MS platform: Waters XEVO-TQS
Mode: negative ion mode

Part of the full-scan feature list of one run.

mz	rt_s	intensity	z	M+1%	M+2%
166.194	216	5.8e6	-	-	-
478.083	216	5.4e6	-	-	-
121.442	216	4.2e6	-	-	-
478.595	216	3.1e6	-	-	-
479.363	216	2.3e6	-	-	-
94.936	216	1.8e6	-	-	-
266.833	216	1.5e6	-	-	-
324.897	216	1.3e6	-	-	-
450.109	219	6.8e6	-	-	-
450.045	219	6.5e6	-	-	-
449.981	219	5.7e6	-	-	-
254.670	219	5.5e6	-	-	-
478.531	219	5.0e6	-	-	-
478.275	219	5.0e6	-	-	-
282.838	219	4.9e6	-	-	-
478.339	219	4.6e6	-	-	-
450.686	219	4.4e6	-	-	-
116.961	219	3.8e6	-	-	-
478.723	219	3.6e6	-	-	-
283.606	219	3.6e6	-	-	-
254.606	219	3.6e6	-	-	-
94.744	219	3.6e6	-	-	-
451.390	219	3.5e6	-	-	-
479.555	219	3.0e6	-	-	-
449.597	219	3.0e6	-	-	-
255.950	219	2.3e6	-	-	-
118.945	219	2.2e6	-	-	-
479.491	219	2.1e6	-	-	-
134.759	219	1.8e6	-	-	-
135.783	219	1.8e6	-	-	-
311.198	219	1.4e6	-	-	-
264.593	219	1.3e6	-	-	-
136.936	219	1.2e6	-	-	-
499.207	219	1.1e6	-	-	-
136.104	219	1.1e6	-	-	-
449.789	221	5.8e6	-	-	-
450.173	221	5.7e6	-	-	-
283.286	221	5.6e6	-	-	-
478.403	221	5.3e6	-	-	-
478.467	221	5.0e6	-	-	-
283.414	221	5.0e6	-	-	-
478.019	221	5.0e6	-	-	-
95.064	221	3.0e6	-	-	-
479.171	221	2.3e6	-	-	-
94.680	221	2.2e6	-	-	-
114.784	221	2.1e6	-	-	-
226.886	221	2.0e6	-	-	-
94.808	221	1.8e6	-	-	-
256.334	221	1.7e6	-	-	-
135.591	221	1.6e6	-	-	-
498.311	221	9.8e5	-	-	-
450.302	224	7.2e6	-	-	-
254.926	224	6.9e6	-	-	-
254.862	224	6.6e6	-	-	-
254.798	224	6.5e6	-	-	-
449.853	224	6.2e6	-	-	-
283.222	224	6.0e6	-	-	-
449.917	224	5.3e6	-	-	-
477.891	224	4.0e6	-	-	-
479.107	224	3.4e6	-	-	-
478.851	224	2.2e6	-	-	-
116.833	224	2.2e6	-	-	-
256.398	224	2.0e6	-	-	-
119.137	224	1.9e6	-	-	-
117.217	224	1.6e6	-	-	-
95.192	224	1.6e6	-	-	-
452.030	224	1.5e6	-	-	-
115.232	224	1.4e6	-	-	-
255.822	224	1.4e6	-	-	-
632.156	224	1.1e6	-	-	-
94.488	224	1.1e6	-	-	-
631.964	224	9.6e5	-	-	-
255.182	227	8.2e6	-	-	-
254.990	227	8.0e6	-	-	-
62.027	227	7.9e6	-	-	-
151.213	227	6.0e6	-	-	-
449.725	227	3.6e6	-	-	-
118.753	227	2.4e6	-	-	-
114.656	227	2.2e6	-	-	-
150.445	227	2.1e6	-	-	-
498.631	227	2.0e6	-	-	-
118.881	227	1.7e6	-	-	-
264.657	227	1.7e6	-	-	-
255.054	229	7.7e6	-	-	-
477.955	229	4.4e6	-	-	-
284.182	229	2.7e6	-	-	-
479.299	229	2.3e6	-	-	-
498.759	229	2.1e6	-	-	-
146.923	229	1.8e6	-	-	-
632.668	229	1.4e6	-	-	-
499.143	229	1.3e6	-	-	-
478.211	232	5.4e6	-	-	-
283.158	232	5.3e6	-	-	-
94.872	232	2.9e6	-	-	-
118.817	232	2.5e6	-	-	-
114.976	232	2.5e6	-	-	-
95.000	232	2.3e6	-	-	-
119.201	232	2.1e6	-	-	-
94.616	232	2.0e6	-	-	-
95.128	232	1.6e6	-	-	-
94.552	232	1.6e6	-	-	-
477.635	232	1.5e6	-	-	-
93.144	232	1.3e6	-	-	-
77.073	232	1.2e6	-	-	-
115.040	235	2.5e6	-	-	-
451.518	235	2.3e6	-	-	-
147.179	235	2.2e6	-	-	-
284.118	235	2.1e6	-	-	-
114.848	235	1.9e6	-	-	-
146.859	235	1.9e6	-	-	-
398.771	235	1.8e6	-	-	-
135.847	235	1.4e6	-	-	-
283.862	235	1.4e6	-	-	-
283.990	235	1.1e6	-	-	-
61.579	237	6.8e6	-	-	-
61.707	237	6.5e6	-	-	-
61.451	237	2.7e6	-	-	-
118.689	237	1.6e6	-	-	-
146.539	237	1.5e6	-	-	-
256.526	237	1.3e6	-	-	-
117.153	240	2.6e6	-	-	-
253.454	240	2.1e6	-	-	-
137.064	240	1.5e6	-	-	-
141.417	240	1.4e6	-	-	-
114.464	240	1.4e6	-	-	-
398.707	240	1.2e6	-	-	-
95.256	240	1.1e6	-	-	-
226.822	240	1.1e6	-	-	-
173.044	240	8.7e5	-	-	-
146.667	242	1.8e6	-	-	-
146.603	242	1.8e6	-	-	-
283.734	242	1.6e6	-	-	-
135.655	242	1.4e6	-	-	-
61.835	245	9.5e6	-	-	-
114.528	245	2.0e6	-	-	-
324.833	245	1.6e6	-	-	-
479.683	245	1.4e6	-	-	-
147.244	245	1.3e6	-	-	-
142.058	245	7.2e5	-	-	-
61.771	248	6.3e6	-	-	-
141.353	248	3.3e6	-	-	-
201.598	248	1.2e6	-	-	-
60.043	248	1.2e6	-	-	-
201.086	250	7.3e6	-	-	-
140.457	250	4.0e6	-	-	-
203.070	250	2.0e6	-	-	-
216.322	250	1.8e6	-	-	-
172.020	250	1.5e6	-	-	-
135.719	250	1.4e6	-	-	-
399.155	250	1.4e6	-	-	-
141.097	253	9.1e6	-	-	-
200.958	253	8.7e6	-	-	-
140.713	253	8.5e6	-	-	-
140.841	253	8.3e6	-	-	-
217.347	253	7.0e6	-	-	-
200.765	253	6.8e6	-	-	-
200.509	253	5.2e6	-	-	-
201.790	253	2.1e6	-	-	-
88.982	253	1.7e6	-	-	-
253.390	253	1.7e6	-	-	-
179.639	253	1.6e6	-	-	-
499.015	253	1.2e6	-	-	-
151.405	253	1.2e6	-	-	-
60.235	253	1.1e6	-	-	-
123.811	253	9.7e5	-	-	-
173.236	253	7.5e5	-	-	-
141.161	256	9.9e6	-	-	-
140.905	256	9.9e6	-	-	-
451.198	256	7.7e6	-	-	-
140.649	256	7.7e6	-	-	-
141.225	256	7.5e6	-	-	-
140.585	256	6.8e6	-	-	-
451.326	256	5.9e6	-	-	-
451.262	256	5.9e6	-	-	-
158.703	256	5.6e6	-	-	-
158.896	256	5.1e6	-	-	-
140.521	256	4.8e6	-	-	-
159.024	256	4.6e6	-	-	-
158.768	256	4.4e6	-	-	-
254.606	256	3.6e6	-	-	-
254.542	256	3.5e6	-	-	-
158.832	256	3.0e6	-	-	-
119.073	256	2.4e6	-	-	-
158.575	256	2.4e6	-	-	-
451.774	256	2.4e6	-	-	-
451.646	256	2.0e6	-	-	-
299.162	256	1.8e6	-	-	-
217.923	256	1.5e6	-	-	-
256.398	256	1.3e6	-	-	-
140.777	258	9.3e6	-	-	-
200.637	258	5.4e6	-	-	-
141.289	258	5.1e6	-	-	-
179.447	258	4.8e6	-	-	-
220.804	258	3.9e6	-	-	-
180.983	258	3.7e6	-	-	-
181.111	258	3.2e6	-	-	-
180.855	258	3.2e6	-	-	-
119.009	258	3.0e6	-	-	-
220.996	258	3.0e6	-	-	-
89.238	258	3.0e6	-	-	-
